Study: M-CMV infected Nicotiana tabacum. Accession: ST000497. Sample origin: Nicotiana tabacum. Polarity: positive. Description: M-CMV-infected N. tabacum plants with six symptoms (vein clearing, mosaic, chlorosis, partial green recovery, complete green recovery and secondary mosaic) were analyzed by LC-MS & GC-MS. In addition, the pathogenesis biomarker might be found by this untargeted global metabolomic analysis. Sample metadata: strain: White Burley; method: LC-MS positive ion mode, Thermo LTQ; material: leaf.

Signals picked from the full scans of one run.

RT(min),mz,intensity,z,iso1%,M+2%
3.27,172.1,9.6e4,-,-,-
3.29,236.1,2.0e6,1,10,2
3.29,241.1,2.0e5,-,-,-
3.29,159.1,9.2e4,-,-,-
3.32,374.2,1.3e5,1,21,-
3.32,225.1,8.5e4,-,-,-
3.33,321.1,5.8e5,1,18,4
3.33,337.9,3.3e5,1,15,4
3.33,343.2,2.0e5,1,21,-
3.33,663.3,1.3e5,1,30,15
3.34,688.4,1.4e5,1,49,21
3.34,302.2,1.3e5,1,30,-
3.35,704.2,1.9e6,1,33,9
3.35,95.8,6.3e5,-,-,-
3.35,726.5,2.7e5,1,40,10
3.35,720.9,1.3e5,1,53,-
3.36,703.6,3.2e5,-,-,-
3.39,321.2,4.7e5,1,22,-
3.39,343.3,1.4e5,1,19,9
3.42,718.2,2.8e5,1,32,10
3.43,95.7,5.0e5,-,-,-
3.44,151.1,2.1e6,1,16,2
3.44,97.8,1.5e5,-,-,-
3.44,182.8,7.5e4,-,-,-
3.46,150.2,1.5e5,-,-,-
3.47,197.1,2.2e5,-,-,-
3.47,192.1,2.0e5,1,16,-
3.47,214.0,1.2e5,1,21,-
3.49,93.0,1.5e5,-,-,-
3.52,86.9,1.4e5,-,-,-
3.53,305.2,1.1e5,1,28,9
3.55,390.4,4.8e5,1,31,6
3.56,389.4,8.9e5,-,-,-
3.57,388.3,8.1e4,-,-,-
3.57,315.3,8.5e4,1,34,-
3.59,218.2,9.9e5,1,17,4
3.59,411.4,7.5e4,1,38,-
3.59,199.0,7.5e6,1,16,2
3.59,182.1,1.4e6,1,16,3
3.59,204.1,9.2e5,1,22,-
3.59,196.4,2.7e5,-,-,-
3.59,361.2,8.4e4,-,-,-
3.59,446.0,8.3e4,-,-,-
3.60,198.0,2.5e7,-,-,-
3.60,181.2,5.0e6,-,-,-
3.60,203.1,3.0e6,-,-,-
3.60,377.8,7.6e5,1,38,13
3.60,383.0,5.5e5,-,-,-
3.60,384.1,3.3e5,1,33,-
3.60,382.2,2.1e5,-,-,-
3.60,360.8,1.9e5,1,38,-
3.60,136.1,1.5e5,-,-,-
3.60,179.2,1.3e5,-,-,-
3.60,360.0,7.6e4,-,-,-
3.61,180.3,1.0e6,-,-,-
3.61,202.1,2.6e5,-,-,-
3.61,151.1,2.3e5,-,-,-
3.61,376.5,1.0e5,-,-,-
3.61,197.2,2.7e6,-,-,-
3.61,611.1,1.1e5,1,58,-
3.62,135.1,5.4e5,-,-,-
3.65,262.3,6.3e5,1,16,3
3.66,322.3,1.1e5,1,21,-
3.68,839.4,2.2e5,1,48,14
3.69,823.3,2.0e5,1,47,11
3.70,686.3,8.1e4,1,44,15
3.72,95.6,4.2e5,-,-,-
3.75,371.0,1.2e6,1,19,2
3.75,393.3,5.1e5,1,20,5
3.75,388.0,3.3e5,1,21,10
3.75,763.1,2.0e5,1,40,18
3.75,209.1,8.5e4,-,-,-
3.76,280.1,1.2e5,1,16,-
3.77,839.3,9.2e4,1,36,17
3.78,522.4,3.1e5,-,-,-
3.78,523.4,2.7e5,1,40,9
3.81,316.1,1.5e5,1,20,12
3.83,150.1,6.9e5,-,-,-
3.83,151.1,2.3e5,-,-,-
3.83,167.0,1.5e5,-,-,-
3.83,534.1,7.8e4,1,24,-
3.83,182.0,1.5e5,-,-,-
3.84,180.1,3.5e5,-,-,-
3.85,95.6,4.0e5,-,-,-
3.86,378.1,8.5e4,1,37,13
3.86,254.1,1.8e5,1,19,-
3.87,96.0,9.7e5,-,-,-
3.87,388.0,1.7e5,-,-,-
3.87,393.4,1.1e5,1,21,-
3.89,821.3,8.2e4,1,49,-
3.90,473.9,9.6e5,1,19,4
3.90,457.1,8.0e5,1,21,5
3.90,479.4,5.2e5,1,21,6
3.90,472.8,1.7e5,-,-,-
3.91,373.1,4.2e5,1,24,6
3.91,395.4,2.2e5,1,22,-
3.92,194.1,3.0e5,-,-,-
3.92,195.2,1.3e5,-,-,-
3.92,171.2,8.6e4,-,-,-
3.93,228.0,2.7e5,1,19,-
3.93,233.1,1.1e5,-,-,-
3.96,189.1,8.2e4,-,-,-
3.97,96.0,1.1e6,-,-,-
3.97,206.1,7.0e5,1,12,4
3.97,211.1,2.4e5,-,-,-
3.98,196.0,1.7e5,-,-,-
3.99,320.1,1.6e5,1,33,9
3.99,325.3,1.2e5,1,32,11
4.00,319.1,3.4e5,-,-,-
4.00,301.3,1.9e5,-,-,-
4.00,324.3,1.9e5,-,-,-
4.00,302.2,1.2e5,-,-,-
4.00,626.2,8.7e4,1,65,21
4.01,195.1,1.1e5,-,-,-
4.01,227.1,1.1e5,-,-,-
4.01,172.2,9.8e4,-,-,-
4.02,95.5,3.4e5,-,-,-
4.02,222.0,2.3e5,1,16,29
4.02,190.1,2.1e5,-,-,-
4.02,287.2,7.9e4,-,-,-
4.03,282.1,1.6e5,1,16,-
4.05,475.7,1.9e5,-,-,-
4.05,459.2,1.7e5,1,24,11
4.05,481.4,1.3e5,1,28,-
4.06,823.3,3.4e5,1,40,14
4.06,845.5,1.1e5,1,46,18
4.11,181.1,5.2e5,-,-,-
4.11,838.0,2.8e5,1,33,18
4.11,821.2,2.5e5,1,39,-
4.11,843.4,1.2e5,1,45,27
4.11,822.2,1.1e5,-,-,-
4.15,105.8,7.7e4,-,-,-
4.17,548.2,5.3e5,1,32,12
4.17,209.2,1.7e5,-,-,-
4.17,553.4,9.9e4,1,49,-
4.18,547.5,8.3e4,-,-,-
4.19,348.2,2.5e5,1,19,5
4.19,353.3,7.7e4,1,21,-
4.21,278.3,5.9e6,1,23,3
4.21,342.3,1.2e5,1,26,-
4.22,548.1,9.4e4,-,-,-
4.23,212.0,1.7e6,1,24,3
4.23,195.2,1.8e5,-,-,-
4.23,217.1,8.6e4,-,-,-
4.26,549.2,1.1e5,1,47,12
4.27,96.1,1.3e6,-,-,-
4.28,450.3,1.0e6,1,24,6
4.28,455.4,5.9e5,1,22,6
4.28,954.5,9.0e4,1,59,19
4.33,246.3,4.6e5,1,15,3
4.34,488.1,8.6e4,1,23,-
4.34,359.4,1.5e5,1,25,-
4.35,290.3,2.7e5,1,23,4
4.36,352.1,1.2e5,1,27,11
4.36,372.1,4.6e5,1,20,4
4.36,357.4,1.3e5,1,22,-
4.36,377.3,8.9e4,1,25,-
4.39,220.1,7.8e4,1,22,-
4.45,829.5,1.1e5,1,39,14
4.45,807.4,3.0e5,1,46,11
4.46,374.2,1.5e5,1,26,14
4.47,954.5,1.1e5,1,79,-
4.51,347.3,7.8e4,-,-,-
4.53,288.2,8.5e4,-,-,-
4.53,523.4,8.5e4,1,48,-
4.54,96.0,1.0e6,-,-,-
4.54,403.3,9.9e4,1,35,15
4.55,374.1,2.9e5,1,21,-
4.56,379.3,9.0e4,1,25,-
4.57,470.3,2.3e6,1,28,6
4.57,475.3,5.9e5,1,29,16
4.57,453.4,7.4e4,1,46,-
4.58,394.3,6.4e5,1,21,4
4.58,399.3,2.2e5,1,25,7
4.60,288.1,3.4e5,1,20,9
4.60,293.3,2.0e5,1,21,-
4.61,805.2,1.6e5,1,41,-
4.61,372.1,9.2e4,1,23,-
4.62,226.1,9.0e6,-,-,-
4.62,227.1,2.6e6,1,15,1
4.62,210.2,3.1e5,1,15,-
4.62,232.1,1.2e5,1,19,-
4.62,209.2,1.0e6,-,-,-
4.62,231.2,3.6e5,-,-,-
4.62,208.3,3.1e5,-,-,-
4.62,431.8,1.1e5,-,-,-
4.64,490.2,9.9e5,1,25,5
4.64,495.3,1.6e5,1,24,-
4.66,502.1,1.6e5,1,33,-
4.66,507.5,7.6e4,1,38,-
4.67,315.2,7.6e4,1,36,-
4.67,331.1,3.4e5,-,-,-
4.67,332.1,1.6e5,1,34,11
4.67,314.2,1.1e5,-,-,-
4.67,336.3,8.8e4,-,-,-
4.67,426.2,8.4e4,-,-,-
4.67,330.2,7.9e4,-,-,-
4.67,268.3,7.8e4,-,-,-
4.69,466.2,1.1e5,1,34,14
4.71,95.7,5.0e5,-,-,-
4.71,479.3,1.6e5,1,23,9
4.71,474.1,9.0e4,1,23,-
4.74,234.1,8.3e4,-,-,-
4.75,502.2,2.1e5,1,36,-
4.75,507.5,1.8e5,1,33,9
4.77,216.0,4.9e5,1,14,8
4.77,805.4,3.6e5,1,42,16
4.77,199.0,2.2e5,1,19,-
4.77,827.5,1.0e5,1,47,21
4.77,221.1,9.9e4,1,17,-
4.78,479.4,1.3e5,1,25,-
4.78,474.2,7.9e4,1,26,29
4.82,274.4,1.0e6,1,16,2
4.82,346.2,2.0e6,1,19,3
4.82,351.3,5.6e5,1,22,-
4.82,318.4,5.2e5,1,24,4
4.82,679.1,1.9e5,1,37,8
4.82,362.5,1.4e5,1,19,-
4.83,158.1,2.1e5,-,-,-
4.83,310.2,2.5e5,1,26,8
4.83,315.3,1.1e5,1,20,-
4.84,214.3,7.5e4,-,-,-
4.85,244.2,4.7e5,1,25,4
4.85,266.3,1.3e5,1,16,13
4.85,240.2,1.1e5,1,19,10
4.86,230.2,1.1e5,-,-,-
4.88,95.8,5.8e5,-,-,-
4.88,228.2,3.8e5,1,18,-
4.88,186.2,3.3e5,1,20,-
4.88,288.4,2.1e5,1,25,26
4.88,282.3,2.0e5,1,20,-
4.91,372.2,9.5e4,1,35,-
4.91,377.4,7.6e4,1,20,-
4.92,287.2,1.6e5,-,-,-
4.92,345.5,1.5e5,-,-,-
4.92,340.0,1.2e5,1,26,-
4.93,288.4,4.0e5,1,20,-
4.93,304.2,1.1e5,-,-,-
4.94,393.4,5.2e5,1,26,6
4.94,388.0,4.4e5,1,21,4
4.94,356.1,2.0e5,-,-,-
4.94,303.3,1.6e5,-,-,-
4.94,762.8,9.5e4,-,-,-
4.94,197.1,7.6e4,-,-,-
4.95,291.3,1.4e5,1,27,-
4.95,387.4,1.2e5,-,-,-
4.95,779.0,1.2e5,1,34,-
4.95,404.1,1.7e6,1,23,4
4.95,348.2,3.3e5,1,22,-
4.95,409.3,2.3e5,1,27,9
4.95,790.5,1.1e5,1,44,-
4.95,353.4,1.0e5,-,-,-
4.96,225.2,1.5e5,-,-,-
4.96,371.3,7.6e4,-,-,-
4.98,547.5,8.9e4,1,30,-
4.99,302.5,2.4e5,-,-,-
4.99,502.1,1.5e5,1,29,8
4.99,346.5,1.3e5,-,-,-
4.99,507.5,1.1e5,1,26,-
5.03,316.5,3.3e5,1,20,-
5.04,287.2,1.0e5,-,-,-
5.04,311.2,1.6e5,-,-,-
5.05,356.1,4.2e5,1,19,6
5.05,361.4,2.6e5,1,21,-
5.05,360.2,8.9e4,-,-,-
5.06,328.2,3.6e5,1,23,-
5.06,333.4,1.5e5,1,28,27
5.06,330.3,1.4e5,1,33,-
5.08,275.2,1.8e5,1,24,11
5.08,312.1,8.4e4,-,-,-
5.08,626.2,7.7e4,-,-,-
5.08,631.5,7.5e4,1,34,-
5.11,343.4,1.3e5,1,34,-
5.12,332.1,1.4e6,1,18,3
5.12,337.3,6.8e5,-,-,-
5.12,345.4,1.8e5,1,33,-
5.12,287.3,1.2e5,-,-,-
5.13,750.8,1.2e5,-,-,-
5.13,745.7,8.6e4,-,-,-
5.13,294.2,8.6e4,-,-,-
5.13,432.2,3.4e6,1,28,5
5.13,437.4,5.9e5,1,27,9
5.13,845.9,3.8e5,-,-,-
5.13,248.1,1.8e5,-,-,-
5.13,852.0,1.4e5,1,30,-
5.13,759.1,9.5e4,1,46,-
5.13,850.6,8.1e4,-,-,-
5.14,96.0,7.7e5,-,-,-
5.14,751.9,2.1e5,-,-,-
5.14,305.3,1.3e5,1,23,-
5.14,652.2,1.1e5,1,38,-
5.14,757.1,1.1e5,1,44,-
5.14,234.1,8.2e4,-,-,-
5.14,845.6,7.6e4,-,-,-
5.15,338.1,3.0e5,1,33,-
5.15,303.2,2.6e5,-,-,-
5.15,343.4,2.2e5,1,30,-
5.15,657.5,1.1e5,-,-,-
5.16,645.5,5.5e5,1,32,8
5.16,640.3,4.8e5,1,32,9
5.18,95.6,3.1e5,-,-,-
5.18,328.3,1.2e5,1,34,-
5.18,86.8,4.6e5,-,-,-
5.20,294.2,9.1e4,-,-,-
5.20,244.1,4.3e5,1,16,4
5.20,687.5,1.3e5,1,42,9
5.20,370.2,1.1e5,1,26,-
5.22,653.6,1.8e5,-,-,-
5.23,654.3,1.1e6,1,32,8
5.23,659.5,9.4e5,1,29,10
5.23,374.2,9.0e4,-,-,-
5.24,324.5,6.0e6,1,23,3
5.24,346.4,9.7e5,1,19,4
5.24,647.3,6.1e5,-,-,-
5.24,669.5,3.4e5,1,34,-
5.24,646.2,1.9e5,-,-,-
5.25,323.6,1.2e6,-,-,-
5.25,345.4,2.3e5,-,-,-
5.25,322.5,1.5e5,-,-,-
5.25,296.2,2.1e5,1,21,-
5.26,235.2,1.0e5,1,28,-
5.26,340.4,9.8e4,-,-,-
5.27,701.4,1.7e5,1,35,15
5.27,341.2,9.7e4,-,-,-
5.27,671.6,1.8e5,1,33,14
5.27,666.4,9.3e4,1,65,-
5.28,338.5,2.9e5,1,35,-
5.28,249.2,1.4e5,1,23,-
5.29,880.2,8.1e4,-,-,-
5.29,360.1,9.7e5,1,20,4
5.29,365.3,3.8e5,1,22,8
5.29,706.8,8.9e4,1,29,-
5.30,359.5,1.1e5,-,-,-
5.31,573.7,1.8e5,-,-,-
5.32,279.1,5.0e6,1,18,3
5.32,579.0,1.4e6,1,28,6
5.32,301.2,8.7e5,1,17,-
5.32,574.8,2.6e5,1,18,-
5.33,504.2,4.0e5,1,20,-
5.33,509.5,3.1e5,1,31,6
5.33,297.0,1.0e5,-,-,-
5.34,295.7,7.5e5,-,-,-
5.34,573.0,1.0e5,-,-,-
5.34,294.4,9.3e4,-,-,-
5.34,271.4,7.5e4,-,-,-
5.35,879.8,9.6e4,-,-,-
5.36,399.3,1.2e5,1,17,-
5.38,288.4,1.1e5,-,-,-
5.38,965.9,7.7e4,1,78,28
5.39,310.3,1.1e5,1,27,-
5.40,699.6,8.6e5,1,36,12
5.40,694.3,5.0e5,1,35,9
5.40,767.2,1.0e5,1,27,14
5.40,95.6,1.6e5,-,-,-
5.41,289.3,3.5e6,1,28,4
5.41,635.1,1.7e6,1,34,-
5.41,329.4,1.2e6,1,23,3
5.41,271.3,1.1e6,1,22,8
5.41,303.3,3.7e5,-,-,-
5.41,559.6,2.9e5,1,41,12
5.41,634.3,1.5e5,-,-,-
5.41,577.5,1.4e5,-,-,-
5.41,880.2,1.1e5,1,77,-
5.41,904.2,1.1e5,-,-,-
5.42,324.1,2.0e6,1,23,3
5.42,306.2,3.3e5,1,23,-
5.42,323.5,3.4e5,-,-,-
5.43,304.1,1.7e6,-,-,-
5.43,309.3,2.0e5,-,-,-
5.43,287.2,1.1e5,-,-,-
5.45,537.5,3.6e5,1,32,7
5.45,532.3,2.2e5,1,31,6
5.47,701.6,1.8e5,-,-,-
5.47,268.2,9.6e4,-,-,-
5.47,316.3,1.5e5,1,26,-
5.48,325.1,9.1e4,-,-,-
5.49,289.2,1.6e6,1,23,3
5.49,306.1,1.1e6,1,19,3
5.49,635.3,9.8e5,1,47,-
5.49,329.4,9.0e5,1,22,3
5.49,271.3,6.7e5,1,22,-
5.49,305.4,2.4e5,-,-,-
5.49,634.6,2.1e5,-,-,-
5.49,559.6,1.7e5,1,32,-
5.49,323.4,1.4e5,-,-,-
5.49,324.1,2.2e5,-,-,-
5.51,318.2,8.6e4,1,36,-
5.52,654.2,8.5e4,1,57,-
5.52,379.3,3.5e5,1,26,5
5.52,780.7,1.2e5,1,64,22
5.53,324.2,1.2e5,-,-,-
5.54,758.7,2.0e5,1,52,-
5.54,769.8,1.4e6,1,51,13
5.55,764.4,9.8e5,1,48,16
5.55,763.7,1.4e5,-,-,-
5.58,325.4,1.1e5,-,-,-
5.59,320.2,1.2e5,1,29,-
5.60,758.5,8.1e4,1,76,-
5.61,332.3,1.9e5,1,35,9
5.62,90.9,1.1e5,-,-,-
